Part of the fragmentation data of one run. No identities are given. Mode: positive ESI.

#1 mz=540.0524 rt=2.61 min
[86.0479, 190]
[141.0300, 97]
[155.0404, 112]
[183.0228, 72]
[183.0591, 170]
[200.0420, 636]
[201.0433, 71]
[211.0420, 92]
[215.0344, 1000]
[216.0380, 147]
[228.0251, 232]
[308.0505, 83]
[316.0360, 88]
[537.0458, 70]

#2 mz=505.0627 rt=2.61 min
[83.9963, 14]
[86.0483, 60]
[132.9922, 21]
[136.0057, 151]
[197.0337, 17]
[226.0083, 49]
[229.0439, 1000]
[230.0026, 209]
[230.0478, 100]
[231.0038, 27]
[249.0402, 128]
[250.0426, 14]
[277.0233, 35]
[468.0220, 15]

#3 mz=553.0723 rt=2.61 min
[86.0480, 63]
[155.0399, 49]
[200.0412, 144]
[201.0440, 28]
[228.0225, 70]
[229.0441, 260]
[263.0128, 173]
[325.0334, 45]
[326.0521, 1000]
[327.0539, 164]
[360.0201, 304]
[437.5273, 70]
[438.0250, 28]
[553.0734, 27]

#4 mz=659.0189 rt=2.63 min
[120.0154, 135]
[141.0295, 169]
[169.0115, 117]
[199.0077, 161]
[226.9900, 160]
[229.0056, 79]
[244.9976, 106]
[316.0103, 76]
[344.0128, 375]
[345.0162, 86]
[488.9990, 53]
[491.0115, 131]
[657.0002, 117]
[659.0182, 1000]

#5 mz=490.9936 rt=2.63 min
[103.9951, 354]
[116.0083, 323]
[120.0169, 814]
[181.0056, 110]
[201.0044, 231]
[217.0267, 293]
[228.9886, 309]
[229.0424, 240]
[245.0057, 193]
[263.0090, 539]
[360.0180, 321]
[375.9849, 739]
[376.9847, 175]
[490.9928, 1000]

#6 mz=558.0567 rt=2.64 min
[98.0054, 11]
[125.9875, 13]
[171.0621, 28]
[195.0147, 12]
[199.0441, 32]
[263.0088, 165]
[264.0114, 28]
[296.0504, 19]
[326.0470, 11]
[327.0498, 18]
[328.0532, 11]
[360.0160, 1000]
[361.0183, 205]
[362.0204, 25]

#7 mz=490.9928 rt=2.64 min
[86.0463, 136]
[103.9955, 228]
[116.0069, 260]
[120.0162, 751]
[201.0039, 191]
[228.9875, 402]
[229.0395, 426]
[245.0072, 293]
[263.0097, 584]
[265.0257, 126]
[360.0162, 307]
[375.9855, 820]
[376.9863, 130]
[490.9924, 1000]

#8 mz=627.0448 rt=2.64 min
[120.0168, 107]
[127.0190, 110]
[155.0016, 249]
[217.0249, 157]
[229.0408, 513]
[230.0423, 82]
[245.0056, 59]
[286.0351, 174]
[383.0422, 1000]
[384.0429, 166]
[399.0083, 92]
[527.5463, 53]
[530.0410, 50]
[627.0443, 792]

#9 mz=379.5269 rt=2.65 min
[83.9967, 219]
[102.0000, 479]
[118.0242, 1000]
[120.0180, 438]
[143.0449, 612]
[171.0279, 556]
[199.0103, 232]
[217.0281, 845]
[226.9927, 515]
[229.0073, 313]
[245.0101, 721]
[268.0370, 515]
[326.0160, 203]
[344.0186, 818]

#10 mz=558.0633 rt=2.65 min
[98.0059, 15]
[120.0177, 13]
[125.9895, 13]
[171.0646, 36]
[199.0467, 31]
[229.0438, 24]
[263.0123, 201]
[264.0152, 31]
[296.0544, 20]
[326.0511, 17]
[327.0555, 26]
[360.0198, 1000]
[361.0229, 214]
[362.0233, 21]

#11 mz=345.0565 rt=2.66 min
[86.0478, 276]
[110.0125, 1000]
[111.0142, 72]
[116.0085, 327]
[165.9789, 57]
[178.0441, 377]
[183.0595, 67]
[217.0436, 76]
[223.0482, 582]
[224.0456, 72]
[229.0436, 674]
[230.0440, 87]
[251.0289, 731]
[252.0341, 84]

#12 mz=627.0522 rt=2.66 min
[120.0173, 100]
[127.0206, 175]
[155.0040, 263]
[217.0285, 216]
[229.0434, 569]
[230.0477, 74]
[245.0109, 136]
[286.0382, 161]
[360.0216, 73]
[361.0227, 69]
[362.0240, 68]
[383.0454, 1000]
[384.0483, 178]
[627.0502, 762]

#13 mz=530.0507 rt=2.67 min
[120.0190, 56]
[127.0218, 209]
[155.0051, 213]
[217.0296, 14]
[229.0460, 1000]
[230.0488, 117]
[274.0258, 34]
[284.0055, 29]
[302.0087, 112]
[303.0104, 14]
[376.0474, 72]
[377.0513, 19]
[399.0165, 42]
[530.0509, 172]

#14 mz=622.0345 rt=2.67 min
[116.0112, 137]
[120.0185, 123]
[136.0074, 334]
[217.0293, 422]
[218.0325, 67]
[229.0445, 66]
[235.0323, 125]
[245.0129, 521]
[263.0161, 211]
[360.0237, 1000]
[361.0265, 220]
[383.0494, 65]
[507.0239, 87]
[622.0337, 83]

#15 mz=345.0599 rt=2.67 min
[86.0482, 182]
[110.0136, 1000]
[116.0101, 355]
[178.0464, 408]
[183.0647, 69]
[186.0426, 81]
[206.0371, 114]
[217.0470, 59]
[223.0503, 395]
[229.0475, 588]
[244.0146, 64]
[251.0311, 674]
[252.0330, 123]
[255.0539, 98]

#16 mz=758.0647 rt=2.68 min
[120.0195, 82]
[199.0140, 284]
[217.0327, 336]
[226.9976, 344]
[229.0116, 211]
[229.0495, 115]
[245.0144, 155]
[268.0404, 107]
[344.0247, 945]
[345.0271, 171]
[415.0461, 115]
[588.0352, 1000]
[589.0391, 325]
[758.0637, 913]

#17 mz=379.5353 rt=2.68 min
[83.9988, 284]
[102.0035, 429]
[118.0265, 1000]
[120.0195, 443]
[143.0495, 503]
[171.0331, 398]
[183.0284, 203]
[217.0322, 525]
[227.0003, 541]
[229.0091, 213]
[245.0144, 909]
[268.0405, 553]
[326.0232, 228]
[344.0239, 621]

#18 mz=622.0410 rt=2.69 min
[116.0126, 175]
[120.0205, 109]
[136.0091, 294]
[155.0065, 71]
[217.0324, 406]
[229.0474, 168]
[235.0347, 129]
[245.0164, 560]
[246.0162, 89]
[263.0184, 197]
[360.0284, 1000]
[361.0316, 198]
[507.0281, 89]
[622.0403, 72]

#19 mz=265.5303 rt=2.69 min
[86.0499, 1000]
[87.0520, 110]
[103.0025, 81]
[115.0270, 155]
[120.0211, 537]
[125.0084, 105]
[127.0235, 698]
[128.0255, 97]
[132.0331, 107]
[155.0064, 833]
[156.0061, 147]
[186.0159, 89]
[229.0470, 81]
[232.9790, 109]

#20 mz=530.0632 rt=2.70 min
[120.0221, 43]
[127.0248, 143]
[155.0088, 186]
[156.0116, 14]
[229.0514, 1000]
[230.0536, 116]
[274.0329, 31]
[284.0125, 21]
[302.0154, 106]
[303.0184, 20]
[376.0561, 75]
[377.0602, 17]
[399.0253, 41]
[530.0625, 174]

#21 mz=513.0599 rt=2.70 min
[83.9994, 95]
[86.0514, 58]
[120.0217, 230]
[125.9937, 63]
[167.0405, 58]
[171.0705, 301]
[195.0250, 101]
[199.0536, 168]
[217.0355, 195]
[226.9992, 66]
[245.0038, 1000]
[246.0063, 117]
[342.0297, 131]
[455.0626, 130]

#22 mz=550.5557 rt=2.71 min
[127.0265, 47]
[132.9981, 50]
[136.0124, 260]
[155.0103, 193]
[183.0668, 90]
[212.9929, 82]
[217.0370, 128]
[230.0122, 1000]
[231.0142, 109]
[235.0406, 171]
[245.0204, 78]
[263.0257, 84]
[337.0782, 122]
[365.0602, 174]

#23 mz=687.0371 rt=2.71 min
[86.0515, 93]
[120.0231, 116]
[167.0064, 108]
[185.0096, 88]
[189.0034, 101]
[212.0078, 112]
[216.9870, 149]
[229.0529, 1000]
[230.0561, 160]
[235.0032, 77]
[287.9964, 113]
[440.0603, 274]
[533.9928, 82]
[685.0748, 97]

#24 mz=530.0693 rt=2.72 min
[86.0517, 51]
[120.0245, 59]
[127.0266, 279]
[155.0115, 196]
[215.0422, 54]
[229.0540, 1000]
[230.0611, 71]
[245.0117, 41]
[284.0160, 41]
[302.0190, 129]
[376.0662, 83]
[399.0346, 63]
[442.0747, 39]
[530.0685, 172]

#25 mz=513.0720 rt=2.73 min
[84.0016, 58]
[120.0246, 110]
[125.9969, 41]
[171.0734, 303]
[195.0288, 49]
[199.0582, 153]
[217.0400, 84]
[227.0074, 55]
[245.0090, 1000]
[246.0116, 104]
[292.0411, 44]
[342.0384, 74]
[455.0735, 94]
[472.0927, 43]

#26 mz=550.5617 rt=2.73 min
[127.0284, 65]
[132.9989, 63]
[136.0134, 305]
[155.0121, 195]
[183.0680, 91]
[212.9952, 94]
[217.0399, 202]
[230.0148, 1000]
[231.0169, 141]
[235.0450, 193]
[245.0244, 136]
[263.0274, 87]
[337.0814, 131]
[365.0649, 205]

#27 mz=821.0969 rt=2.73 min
[86.0519, 196]
[155.0112, 203]
[169.0586, 1000]
[215.0466, 888]
[272.0495, 298]
[337.9973, 352]
[385.0838, 563]
[409.0302, 208]
[437.0201, 403]
[550.0535, 513]
[551.0649, 254]
[581.1193, 230]
[607.0545, 609]
[821.0933, 299]

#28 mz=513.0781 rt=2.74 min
[84.0025, 53]
[86.0537, 69]
[101.0246, 47]
[120.0251, 149]
[171.0753, 336]
[195.0301, 56]
[199.0594, 143]
[217.0419, 93]
[227.0067, 101]
[245.0121, 1000]
[246.0146, 125]
[342.0436, 90]
[344.0434, 57]
[455.0753, 89]

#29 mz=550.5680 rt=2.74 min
[86.0537, 89]
[120.0271, 101]
[136.0149, 257]
[155.0137, 209]
[183.0704, 190]
[213.0000, 97]
[217.0429, 108]
[230.0181, 1000]
[231.0217, 119]
[235.0460, 183]
[245.0266, 127]
[326.0729, 152]
[337.0850, 122]
[365.0709, 205]

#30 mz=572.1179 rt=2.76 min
[110.0210, 235]
[116.0189, 674]
[120.0266, 564]
[169.0626, 424]
[187.0327, 400]
[197.0467, 886]
[217.0431, 362]
[229.0636, 365]
[230.0197, 244]
[245.0309, 258]
[326.0753, 239]
[473.0903, 1000]
[474.0961, 405]
[572.1146, 759]

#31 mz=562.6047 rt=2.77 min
[118.0352, 438]
[120.0289, 255]
[171.0795, 617]
[199.0281, 319]
[199.0647, 423]
[217.0482, 243]
[227.0128, 448]
[245.0304, 233]
[292.0526, 207]
[342.0484, 269]
[344.0486, 1000]
[345.0516, 184]
[405.0591, 166]
[455.0888, 188]

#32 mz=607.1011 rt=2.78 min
[86.0555, 90]
[120.0284, 89]
[127.0336, 76]
[133.0033, 74]
[136.0181, 243]
[155.0170, 143]
[183.0780, 132]
[185.0904, 117]
[213.0757, 169]
[217.0465, 156]
[230.0230, 1000]
[231.0261, 90]
[337.0925, 103]
[365.0771, 103]

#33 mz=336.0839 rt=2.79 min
[86.0566, 435]
[98.0161, 79]
[120.0301, 1000]
[126.0042, 115]
[132.0467, 311]
[167.0518, 66]
[171.0818, 290]
[183.0592, 199]
[195.0369, 158]
[199.0678, 178]
[217.0503, 71]
[294.0706, 64]
[296.0871, 127]
[314.0685, 74]

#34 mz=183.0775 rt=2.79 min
[86.0534, 37]
[108.0176, 35]
[118.8896, 22]
[138.0381, 20]
[141.9001, 66]
[155.0224, 31]
[156.0755, 1000]
[157.0791, 255]
[159.0143, 44]
[159.9043, 57]
[183.0775, 299]

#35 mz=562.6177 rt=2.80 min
[84.0062, 185]
[118.0373, 381]
[120.0317, 417]
[171.0833, 703]
[199.0332, 454]
[199.0683, 365]
[217.0520, 499]
[227.0183, 435]
[245.0365, 323]
[292.0573, 182]
[342.0571, 354]
[344.0565, 1000]
[345.0601, 163]
[455.1021, 256]

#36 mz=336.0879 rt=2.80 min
[86.0573, 581]
[98.0174, 76]
[120.0313, 1000]
[121.0337, 97]
[126.0034, 92]
[132.0485, 333]
[171.0834, 324]
[183.0601, 224]
[195.0385, 133]
[199.0691, 197]
[217.0529, 59]
[294.0765, 107]
[296.0870, 165]
[314.0722, 66]

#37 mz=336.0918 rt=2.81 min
[86.0591, 689]
[120.0318, 1000]
[121.0359, 77]
[126.0050, 86]
[132.0504, 439]
[171.0857, 296]
[183.0651, 248]
[195.0419, 138]
[199.0707, 258]
[245.0393, 83]
[279.0713, 92]
[294.0760, 89]
[296.0896, 153]
[314.0719, 127]

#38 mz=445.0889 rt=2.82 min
[86.0595, 212]
[116.0223, 192]
[127.0363, 183]
[136.0241, 1000]
[155.0234, 288]
[183.0796, 160]
[217.0587, 241]
[229.0718, 802]
[235.0598, 634]
[236.0593, 201]
[245.0441, 241]
[263.0459, 363]
[383.0963, 604]
[399.0599, 657]

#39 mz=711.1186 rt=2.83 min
[86.0591, 415]
[120.0341, 608]
[181.0319, 257]
[197.0570, 263]
[209.0250, 284]
[213.0393, 287]
[229.0723, 494]
[278.0537, 482]
[296.0602, 708]
[331.0482, 491]
[395.0970, 275]
[428.0707, 1000]
[429.0715, 471]
[673.1123, 266]

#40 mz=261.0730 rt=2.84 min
[86.0590, 195]
[112.9922, 41]
[114.0451, 39]
[120.0369, 733]
[132.0325, 39]
[188.0793, 234]
[189.0802, 38]
[216.0686, 86]
[218.9694, 40]
[219.0372, 39]
[233.0865, 262]
[234.0835, 104]
[250.0430, 40]
[261.0730, 1000]

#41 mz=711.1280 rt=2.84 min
[86.0604, 411]
[116.0258, 274]
[171.0556, 268]
[226.0448, 291]
[229.0774, 271]
[278.0584, 265]
[280.0701, 249]
[323.0619, 452]
[331.0510, 327]
[428.0750, 1000]
[527.0885, 254]
[599.1165, 240]
[673.1242, 302]
[698.1562, 394]

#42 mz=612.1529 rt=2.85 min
[86.0612, 417]
[120.0359, 426]
[171.0872, 356]
[174.0052, 1000]
[197.0582, 441]
[199.0755, 931]
[215.0680, 322]
[217.0597, 687]
[229.0778, 435]
[245.0371, 493]
[259.0677, 371]
[287.0550, 687]
[344.0703, 803]
[583.1336, 484]

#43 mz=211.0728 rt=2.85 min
[84.9197, 36]
[86.0585, 139]
[98.0206, 27]
[114.0500, 46]
[127.0398, 55]
[138.0795, 65]
[153.0024, 20]
[154.0003, 25]
[155.0208, 36]
[166.0677, 22]
[183.0863, 191]
[195.0088, 27]
[211.0737, 1000]

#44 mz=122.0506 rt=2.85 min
[77.0097, 45]
[79.0201, 144]
[80.0226, 35]
[99.9072, 28]
[103.0173, 47]
[105.0293, 1000]
[122.0517, 123]

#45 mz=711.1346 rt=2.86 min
[86.0615, 466]
[171.0548, 494]
[181.0376, 506]
[199.0413, 633]
[227.0290, 238]
[229.0805, 387]
[230.0377, 235]
[298.0789, 266]
[331.0571, 684]
[344.0701, 853]
[428.0803, 1000]
[429.0807, 266]
[599.1413, 263]
[673.1312, 443]

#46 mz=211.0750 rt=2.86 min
[86.0612, 200]
[95.0115, 58]
[98.0225, 48]
[127.0436, 44]
[138.0788, 101]
[139.0836, 54]
[147.8861, 44]
[154.0197, 143]
[182.0917, 60]
[183.0915, 85]
[184.0874, 44]
[194.0606, 46]
[197.0168, 46]
[211.0731, 1000]

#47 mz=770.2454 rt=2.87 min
[120.0389, 70]
[171.0924, 65]
[197.0651, 46]
[199.0832, 98]
[217.0648, 169]
[245.0518, 84]
[279.0844, 90]
[360.0839, 60]
[376.1089, 108]
[473.1320, 1000]
[474.1340, 312]
[475.1384, 57]
[572.1702, 126]
[770.2469, 475]

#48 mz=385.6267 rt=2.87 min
[86.0612, 499]
[110.0314, 155]
[120.0374, 1000]
[121.0422, 173]
[132.0543, 310]
[169.0794, 134]
[171.0922, 801]
[184.0771, 305]
[195.0506, 136]
[198.0760, 213]
[199.0795, 358]
[217.0630, 104]
[264.0364, 109]
[342.0803, 166]

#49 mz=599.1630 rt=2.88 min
[120.0384, 148]
[169.0780, 151]
[197.0654, 231]
[229.0853, 142]
[230.0455, 138]
[245.0536, 204]
[263.0603, 202]
[279.0849, 169]
[296.1073, 197]
[331.0627, 143]
[360.0818, 303]
[376.1067, 173]
[473.1316, 1000]
[474.1281, 228]

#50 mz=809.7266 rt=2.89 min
[183.0943, 42]
[200.0809, 154]
[211.0794, 69]
[229.0846, 39]
[263.0605, 262]
[297.0967, 39]
[344.0827, 45]
[360.0865, 1000]
[361.0888, 233]
[409.1296, 72]
[440.1226, 47]
[459.1210, 70]
[638.1573, 50]
[806.2419, 58]

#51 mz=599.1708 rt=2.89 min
[116.0312, 312]
[120.0386, 245]
[169.0789, 173]
[183.0930, 240]
[195.0499, 156]
[217.0625, 170]
[229.0920, 192]
[230.0426, 568]
[244.0571, 245]
[263.0574, 173]
[360.0872, 159]
[361.0826, 148]
[473.1341, 1000]
[474.1344, 343]

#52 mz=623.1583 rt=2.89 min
[116.0292, 235]
[120.0434, 215]
[136.0300, 199]
[156.0509, 168]
[212.0342, 224]
[229.0874, 1000]
[230.0294, 168]
[230.0934, 215]
[245.8617, 221]
[281.0592, 215]
[395.0825, 204]
[440.1231, 168]
[606.1275, 296]
[621.1174, 202]

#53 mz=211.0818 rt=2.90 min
[86.0669, 162]
[98.0246, 109]
[111.0087, 95]
[138.0792, 100]
[140.0997, 60]
[143.9532, 49]
[155.1040, 72]
[167.0963, 67]
[195.0843, 58]
[211.0824, 1000]

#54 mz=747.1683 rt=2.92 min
[86.0652, 247]
[116.0332, 110]
[136.0332, 152]
[231.0512, 139]
[233.0633, 1000]
[234.0666, 124]
[261.0507, 370]
[360.0921, 91]
[376.0842, 769]
[377.0866, 133]
[469.1198, 300]
[604.1485, 339]
[605.1476, 114]
[632.1341, 337]

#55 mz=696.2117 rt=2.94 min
[86.0643, 204]
[120.0437, 313]
[141.0616, 172]
[155.0772, 135]
[195.0603, 277]
[200.0840, 469]
[217.0724, 206]
[228.0723, 230]
[245.0493, 1000]
[246.0541, 291]
[314.0989, 135]
[342.0943, 204]
[456.1426, 151]
[583.1802, 271]

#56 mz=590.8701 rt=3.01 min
[86.0716, 492]
[141.0699, 235]
[155.0823, 432]
[163.0122, 137]
[200.0957, 1000]
[219.0681, 248]
[229.1068, 250]
[236.0883, 241]
[264.0789, 199]
[326.1413, 462]
[327.1432, 211]
[514.8451, 718]
[515.1739, 604]
[515.5164, 211]

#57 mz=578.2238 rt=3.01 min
[86.0693, 241]
[101.0422, 227]
[120.0510, 255]
[132.0682, 252]
[155.0796, 186]
[169.0968, 189]
[183.0720, 189]
[200.0954, 1000]
[211.0972, 229]
[228.0876, 241]
[308.1321, 234]
[467.1797, 146]
[473.1790, 907]
[474.1915, 157]

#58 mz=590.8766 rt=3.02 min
[86.0724, 137]
[155.0832, 164]
[183.1144, 124]
[200.0991, 1000]
[201.1004, 118]
[229.1027, 122]
[236.0939, 141]
[264.0802, 134]
[311.0683, 78]
[326.1452, 483]
[357.0952, 84]
[514.8501, 321]
[515.1786, 475]
[515.5106, 130]

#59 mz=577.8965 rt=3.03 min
[86.0729, 497]
[132.0729, 225]
[197.0871, 437]
[197.1189, 187]
[200.0974, 1000]
[228.0913, 194]
[230.0872, 180]
[245.0787, 278]
[279.1191, 204]
[295.1349, 215]
[343.1003, 172]
[473.1873, 532]
[474.1877, 289]
[516.7061, 172]

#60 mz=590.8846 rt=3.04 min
[86.0715, 412]
[155.0852, 402]
[200.1021, 1000]
[213.0473, 201]
[228.0907, 319]
[236.1068, 211]
[264.1029, 225]
[326.1415, 299]
[370.0827, 181]
[407.1329, 216]
[452.1270, 186]
[514.8530, 446]
[515.1854, 735]
[515.5309, 240]

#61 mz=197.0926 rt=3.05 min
[100.0540, 36]
[101.0567, 46]
[120.0491, 30]
[124.0866, 38]
[125.9116, 32]
[140.0198, 46]
[154.0433, 134]
[155.9848, 55]
[158.9723, 45]
[163.0554, 38]
[169.1041, 75]
[173.0381, 43]
[189.0540, 59]
[197.0939, 1000]

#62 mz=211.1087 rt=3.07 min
[86.0767, 112]
[98.0375, 27]
[114.0694, 89]
[138.1015, 58]
[151.9502, 16]
[154.0486, 58]
[155.1282, 45]
[183.1117, 38]
[187.9917, 48]
[195.0038, 24]
[195.0836, 31]
[211.1091, 1000]

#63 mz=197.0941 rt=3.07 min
[84.9400, 36]
[98.0385, 83]
[109.0783, 58]
[113.0446, 27]
[124.0915, 30]
[153.0776, 38]
[153.1204, 56]
[154.0476, 255]
[169.0960, 49]
[169.9532, 50]
[175.0381, 20]
[197.0946, 1000]

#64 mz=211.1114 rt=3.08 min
[84.9490, 31]
[86.0775, 173]
[98.0409, 38]
[114.0689, 46]
[127.0663, 34]
[135.0522, 20]
[138.1028, 20]
[154.0428, 30]
[155.1246, 19]
[176.9272, 27]
[177.0223, 25]
[183.1199, 31]
[185.1001, 22]
[211.1101, 1000]

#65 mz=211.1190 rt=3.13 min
[86.0785, 83]
[98.0448, 123]
[99.0458, 39]
[114.0711, 98]
[125.0503, 46]
[138.1106, 100]
[150.9503, 46]
[154.0503, 66]
[155.1275, 84]
[175.0941, 41]
[179.9931, 39]
[181.0532, 41]
[183.1188, 62]
[211.1181, 1000]

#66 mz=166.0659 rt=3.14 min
[84.9432, 236]
[94.0578, 107]
[97.0085, 89]
[102.9562, 182]
[120.0636, 1000]
[125.9683, 186]
[138.9729, 75]
[139.1032, 193]
[143.9714, 64]
[148.0577, 93]
[151.9571, 39]
[159.9988, 57]
[161.0480, 82]
[166.0673, 164]

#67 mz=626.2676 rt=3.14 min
[116.0545, 331]
[160.0253, 299]
[178.0399, 730]
[183.1290, 577]
[206.0312, 445]
[211.1204, 710]
[273.1029, 1000]
[274.1057, 260]
[301.0961, 635]
[326.1723, 983]
[327.1778, 170]
[398.1474, 759]
[399.1464, 353]
[511.2262, 178]

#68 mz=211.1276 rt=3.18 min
[86.0828, 298]
[98.0471, 52]
[114.0781, 39]
[127.0731, 43]
[154.0599, 85]
[161.9803, 63]
[183.1354, 48]
[196.0451, 59]
[198.9750, 44]
[211.1263, 1000]

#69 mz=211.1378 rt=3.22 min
[86.0870, 187]
[98.0536, 58]
[100.0606, 34]
[101.9820, 59]
[136.8784, 35]
[138.1176, 71]
[142.9737, 50]
[155.0674, 37]
[165.1265, 34]
[168.9894, 45]
[183.1413, 64]
[186.0049, 37]
[192.1133, 42]
[211.1377, 1000]

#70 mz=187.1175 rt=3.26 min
[82.0686, 166]
[86.0882, 122]
[87.0583, 92]
[95.0521, 96]
[101.0169, 114]
[108.9537, 105]
[127.0161, 114]
[135.0613, 92]
[144.0697, 114]
[163.1076, 201]
[165.9543, 92]
[167.1168, 96]
[172.7888, 105]
[187.1169, 1000]

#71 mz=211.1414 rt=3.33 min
[74.9167, 41]
[86.0880, 173]
[98.0564, 42]
[114.0844, 93]
[138.1162, 42]
[139.1280, 36]
[154.0681, 37]
[155.0896, 68]
[155.1507, 36]
[161.9984, 63]
[164.1471, 41]
[183.1417, 120]
[185.1424, 54]
[211.1417, 1000]

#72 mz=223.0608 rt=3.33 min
[112.9869, 63]
[159.9664, 102]
[167.0137, 83]
[174.0400, 138]
[180.9783, 165]
[190.9818, 161]
[196.9708, 114]
[197.1303, 114]
[210.0094, 283]
[223.0615, 1000]

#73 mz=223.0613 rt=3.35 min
[113.9566, 185]
[119.9556, 194]
[141.9546, 222]
[142.9688, 296]
[159.9698, 481]
[160.9696, 204]
[169.0417, 324]
[178.9986, 296]
[196.9743, 519]
[197.1407, 259]
[205.9746, 241]
[209.0069, 602]
[214.9881, 185]
[223.0581, 1000]

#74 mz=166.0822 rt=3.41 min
[82.0569, 89]
[84.9526, 322]
[93.0603, 66]
[96.0123, 66]
[103.0422, 61]
[120.0737, 1000]
[121.0775, 175]
[125.9814, 154]
[131.0427, 66]
[134.0002, 68]
[139.1198, 53]
[143.9867, 63]
[149.0597, 35]

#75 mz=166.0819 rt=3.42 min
[79.0407, 101]
[84.9516, 454]
[102.9594, 76]
[106.0676, 63]
[120.0736, 1000]
[120.9700, 88]
[121.0759, 79]
[124.0851, 73]
[128.9855, 69]
[132.0641, 35]
[143.9897, 158]
[166.0813, 221]

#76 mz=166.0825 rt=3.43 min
[79.0475, 66]
[83.0546, 110]
[84.9481, 143]
[120.0746, 1000]
[121.0775, 77]
[124.0807, 95]
[125.9814, 84]
[130.9958, 88]
[143.9912, 77]
[148.9637, 103]
[149.0122, 62]
[149.0558, 73]
[162.0058, 55]
[166.0830, 125]

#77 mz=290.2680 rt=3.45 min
[110.0675, 80]
[145.0410, 93]
[174.0386, 80]
[175.1000, 111]
[186.1919, 90]
[223.1526, 93]
[235.9159, 80]
[242.2480, 263]
[249.1517, 83]
[264.8548, 80]
[278.1085, 121]
[282.9419, 128]
[287.0738, 86]
[290.2646, 1000]

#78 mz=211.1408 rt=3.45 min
[86.0885, 89]
[98.0527, 201]
[114.0831, 18]
[123.0737, 41]
[125.9806, 43]
[127.0816, 49]
[142.9909, 44]
[150.0899, 35]
[154.0674, 31]
[183.1429, 145]
[187.0900, 43]
[194.1159, 34]
[197.0907, 28]
[211.1424, 1000]

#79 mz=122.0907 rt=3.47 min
[76.9199, 24]
[79.0457, 148]
[96.0426, 38]
[97.0167, 33]
[103.0615, 50]
[105.0220, 33]
[105.0630, 1000]
[106.0666, 158]
[122.0905, 338]

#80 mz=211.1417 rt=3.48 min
[85.0737, 28]
[86.0880, 125]
[98.0532, 39]
[114.0960, 29]
[138.1242, 28]
[143.9882, 42]
[155.1545, 63]
[156.0828, 27]
[164.9791, 30]
[183.1444, 98]
[193.0741, 33]
[194.1160, 29]
[199.1418, 35]
[211.1422, 1000]

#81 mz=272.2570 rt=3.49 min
[86.0431, 185]
[100.0736, 191]
[136.0426, 169]
[177.0116, 208]
[204.1107, 146]
[211.1438, 152]
[219.0023, 141]
[233.1237, 287]
[243.1013, 180]
[254.2465, 1000]
[255.2489, 416]
[256.0856, 118]
[258.1367, 146]
[265.0207, 169]

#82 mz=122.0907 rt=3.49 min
[79.0463, 136]
[81.0256, 34]
[105.0631, 1000]
[106.0657, 110]
[122.0901, 129]

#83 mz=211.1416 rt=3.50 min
[84.9501, 25]
[86.0921, 105]
[98.0533, 61]
[99.0829, 34]
[114.0823, 27]
[131.0169, 37]
[154.0696, 70]
[175.0682, 29]
[183.1425, 152]
[189.9242, 27]
[189.9683, 35]
[198.0031, 36]
[198.0985, 32]
[211.1414, 1000]

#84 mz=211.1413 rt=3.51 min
[86.0502, 48]
[98.0502, 58]
[114.0841, 32]
[114.9990, 39]
[137.1050, 41]
[138.1223, 86]
[147.0103, 56]
[154.0701, 114]
[158.9945, 41]
[165.0955, 62]
[183.1505, 39]
[184.1422, 32]
[185.0172, 24]
[211.1439, 1000]

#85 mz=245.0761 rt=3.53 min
[98.0507, 68]
[99.9741, 86]
[120.0762, 136]
[152.9798, 73]
[154.0725, 79]
[160.9888, 73]
[189.0994, 81]
[195.0739, 99]
[198.2143, 94]
[209.1578, 73]
[212.1425, 167]
[228.1340, 89]
[242.0117, 99]
[245.0758, 1000]

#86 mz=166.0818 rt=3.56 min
[83.0584, 109]
[84.9515, 660]
[97.0220, 101]
[116.9808, 77]
[120.0747, 1000]
[121.0760, 170]
[121.9774, 77]
[131.0320, 138]
[131.0545, 117]
[139.1163, 154]
[149.0579, 73]
[149.1279, 53]
[161.9955, 97]
[166.0844, 304]

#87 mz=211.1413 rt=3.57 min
[84.9428, 22]
[84.9553, 60]
[86.0877, 96]
[98.0549, 91]
[114.0846, 91]
[138.1271, 38]
[140.1369, 38]
[154.0748, 138]
[155.0766, 34]
[169.0669, 36]
[177.0023, 56]
[183.1181, 31]
[194.1125, 22]
[211.1403, 1000]

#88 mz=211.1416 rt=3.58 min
[84.9494, 50]
[86.0887, 190]
[97.0567, 48]
[98.0511, 151]
[110.9690, 86]
[115.0710, 45]
[145.0121, 60]
[149.0042, 52]
[154.0651, 74]
[166.0916, 54]
[183.1452, 86]
[184.1471, 48]
[189.0804, 58]
[211.1405, 1000]

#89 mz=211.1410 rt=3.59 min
[84.9513, 44]
[86.0888, 230]
[98.0519, 186]
[127.0764, 75]
[130.9924, 43]
[139.0907, 58]
[154.0680, 112]
[155.1504, 108]
[163.9711, 60]
[176.0083, 50]
[183.1468, 91]
[191.0053, 48]
[201.0010, 44]
[211.1440, 1000]

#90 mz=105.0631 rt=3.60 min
[79.0428, 142]
[87.9979, 66]
[95.0342, 68]
[103.0478, 58]
[105.0623, 1000]

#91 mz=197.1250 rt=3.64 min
[98.0552, 151]
[100.0658, 97]
[113.0614, 34]
[122.0484, 39]
[124.1083, 58]
[125.1062, 53]
[133.9592, 49]
[136.9270, 36]
[151.9782, 46]
[154.0448, 36]
[169.1312, 178]
[174.9681, 39]
[179.1311, 42]
[197.1257, 1000]

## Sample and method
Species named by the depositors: Homo sapiens
MS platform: maXis
Run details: method: C18 reverse phase, positive ESI, maXis Impact HD; medium: tryptic soy broth; extract: SPE, 100% methanol elution; setting: aerobic; strain: Eubacterium infirmum F0142; material: culture supernatant
Data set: HMP cultures full set
